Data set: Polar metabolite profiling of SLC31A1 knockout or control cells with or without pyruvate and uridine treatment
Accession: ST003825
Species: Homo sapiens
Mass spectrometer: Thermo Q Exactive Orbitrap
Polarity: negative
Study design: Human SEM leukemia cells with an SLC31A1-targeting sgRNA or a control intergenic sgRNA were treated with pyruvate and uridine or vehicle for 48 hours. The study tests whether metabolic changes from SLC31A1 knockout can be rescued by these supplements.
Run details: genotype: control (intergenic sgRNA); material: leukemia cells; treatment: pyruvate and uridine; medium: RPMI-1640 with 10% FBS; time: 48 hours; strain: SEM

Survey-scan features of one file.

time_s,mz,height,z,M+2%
715,139.994,3.6e5,-,-
715,138.986,3.2e5,-,-
715,96.004,2.3e5,-,-
715,177.029,1.7e5,-,-
715,167.989,1.2e5,-,-
715,300.036,1.2e5,-,-
715,227.202,1.1e5,-,-
715,136.990,9.3e4,-,-
715,503.981,8.9e4,-,-
715,310.989,8.6e4,-,-
715,344.979,8.3e4,-,-
715,245.050,7.8e4,-,-
715,505.040,7.2e4,-,-
716,309.964,1.2e5,-,-
716,333.047,1.3e6,-,-
716,197.913,5.6e5,-,-
716,421.063,4.7e5,1,-
716,338.989,4.5e5,-,-
716,154.994,2.5e5,-,-
716,219.968,2.2e5,-,-
716,154.985,2.2e5,-,-
716,161.036,1.8e5,-,-
716,137.036,1.7e5,-,-
716,454.092,1.5e5,1,-
716,583.117,1.4e5,-,-
716,236.998,1.3e5,-,-
716,493.086,1.1e5,-,-
716,243.015,1.0e5,-,-
716,171.139,1.0e5,-,-
716,153.019,1.0e5,-,-
716,115.076,9.3e4,-,-
716,302.998,9.0e4,-,-
716,136.033,8.8e4,-,-
716,481.085,7.9e4,-,-
718,185.009,1.6e5,-,-
718,193.008,1.5e5,-,-
718,256.236,1.3e5,-,-
718,123.986,1.3e5,-,-
718,463.074,7.4e4,-,-
719,321.047,4.1e5,1,-
719,604.071,1.3e5,-,-
719,122.025,3.8e5,-,-
719,154.006,2.4e5,-,-
719,205.035,1.3e5,-,-
719,118.030,1.3e5,-,-
719,439.074,1.0e5,-,-
719,123.056,8.1e4,-,-
721,359.026,5.0e5,-,-
721,247.010,4.7e5,-,-
721,197.909,2.0e5,-,-
721,265.020,1.3e5,-,-
721,78.959,9.1e4,-,-
721,186.005,8.3e4,-,-
721,495.080,8.0e4,-,-
722,538.084,8.0e4,-,-
722,226.018,5.3e5,-,-
722,153.946,2.4e5,-,-
722,469.084,2.2e5,1,-
722,143.108,1.7e5,-,-
722,146.018,1.3e5,-,-
722,357.047,1.1e5,-,-
722,317.052,1.0e5,-,-
722,121.041,1.0e5,-,-
722,337.058,9.2e4,-,-
722,171.988,8.6e4,-,-
722,289.056,8.4e4,-,-
722,87.045,7.5e4,-,-
722,123.995,7.4e4,-,-
722,297.083,7.3e4,-,-
722,151.051,7.3e4,-,-
724,453.089,8.0e5,-,-
724,362.042,5.2e5,-,-
724,71.014,1.9e5,-,-
724,449.094,1.3e5,1,-
724,189.021,1.2e5,-,-
724,360.029,8.0e4,-,-
724,493.064,7.6e4,-,-
725,380.052,1.4e6,-,-
725,197.978,4.4e5,-,-
725,364.041,2.0e5,-,-
725,274.057,8.9e4,-,-
725,497.079,8.9e4,-,-
725,150.002,7.5e4,-,-
725,647.087,7.0e4,-,-
727,481.977,3.8e5,-,-
727,263.041,2.1e5,-,-
727,251.470,1.5e5,-,-
727,301.021,1.1e5,-,-
727,82.961,7.8e4,-,-
727,174.041,6.9e4,-,-
729,154.048,1.1e5,-,-
729,385.063,1.0e5,-,-
730,461.057,8.9e5,1,-
730,212.002,3.9e5,-,-
730,435.079,2.5e5,-,-
730,134.047,9.1e4,-,-
730,181.992,7.1e4,-,-
730,168.013,6.9e4,-,-
731,559.098,1.0e5,-,-
731,535.094,7.3e4,-,-
732,421.043,3.0e5,1,-
732,229.977,2.6e5,-,-
732,237.025,2.0e5,-,-
732,287.041,1.4e5,-,-
732,247.046,1.3e5,-,-
732,174.013,1.0e5,-,-
732,340.061,9.7e4,-,-
732,193.035,9.5e4,-,-
732,363.057,8.7e4,-,-
733,259.046,5.5e5,1,-
733,257.030,4.0e5,-,-
733,267.072,2.3e5,1,-
733,291.036,2.8e5,-,-
733,362.993,1.2e5,-,-
733,275.013,1.1e5,-,-
733,420.047,9.2e4,-,-
733,145.051,8.9e4,-,-
733,345.047,8.3e4,-,-
733,304.079,7.8e4,-,-
733,78.959,7.5e4,-,-
735,339.058,8.4e5,-,-
735,200.998,1.5e5,-,-
735,219.051,9.9e4,-,-
735,288.036,8.9e4,-,-
735,241.035,6.9e4,-,-
736,611.114,8.7e4,-,-
736,84.009,7.9e4,-,-
736,159.030,7.1e4,-,-
738,116.983,1.4e6,-,-
738,307.031,4.7e5,1,-
738,317.052,1.0e5,-,-
739,431.047,1.6e5,-,-
739,251.041,8.0e4,-,-
741,378.049,3.0e5,1,-
741,449.057,2.1e5,-,-
741,201.040,1.2e5,-,-
741,599.112,9.2e4,-,-
741,171.139,8.9e4,-,-
741,507.101,8.6e4,1,-
741,112.004,7.0e4,-,-
742,383.048,2.5e5,-,-
742,198.004,1.5e6,-,-
742,141.019,2.0e5,-,-
742,533.079,1.5e5,-,-
742,403.053,1.4e5,-,-
742,422.089,7.4e4,-,-
742,477.069,7.3e4,-,-
744,364.991,2.6e5,1,-
744,257.982,1.3e5,-,-
745,249.025,2.0e5,1,-
745,115.004,4.7e5,-,-
745,217.019,8.5e4,-,-
747,76.970,4.3e5,-,-
747,312.036,3.7e5,1,-
747,96.977,1.7e5,-,-
747,405.068,1.7e5,-,-
747,509.079,7.6e4,-,-
749,216.015,1.1e6,-,-
749,172.025,3.9e5,-,-
749,153.991,1.3e5,-,-
749,129.092,6.9e4,-,-
750,338.045,5.3e5,-,-
750,261.025,4.5e5,1,-
750,427.054,3.5e5,1,4
750,371.026,1.7e5,-,-
750,391.053,1.6e5,-,-
750,199.171,9.1e4,-,-
750,426.058,8.9e4,-,-
752,565.105,1.2e5,-,-
753,451.074,2.8e5,-,-
753,153.991,1.1e5,-,-
753,197.978,9.2e4,-,-
755,364.991,1.2e6,1,-
755,306.986,1.2e6,1,-
755,257.982,1.1e6,-,-
755,259.985,1.8e5,-,-
755,189.041,1.1e5,-,-
755,350.976,8.1e4,-,-
755,391.032,7.9e4,-,-
755,426.937,7.9e4,-,-
755,221.030,7.4e4,-,-
756,309.047,1.4e5,-,-
756,361.042,5.4e5,-,-
756,353.037,3.2e5,1,-
756,387.057,2.1e5,-,-
756,339.047,1.2e5,-,-
757,381.031,1.7e5,1,-
758,185.987,1.6e5,-,-
758,199.008,1.3e5,-,-
758,129.056,7.3e4,-,-
759,515.089,2.9e5,1,-
759,289.020,2.1e5,1,-
759,285.025,1.4e5,-,-
761,257.982,6.1e5,-,-
761,259.986,1.1e5,-,-
761,579.028,2.1e5,1,-
761,143.976,1.8e5,-,-
761,146.025,1.1e5,-,-
761,115.040,7.3e4,-,-
762,505.063,8.4e4,-,-
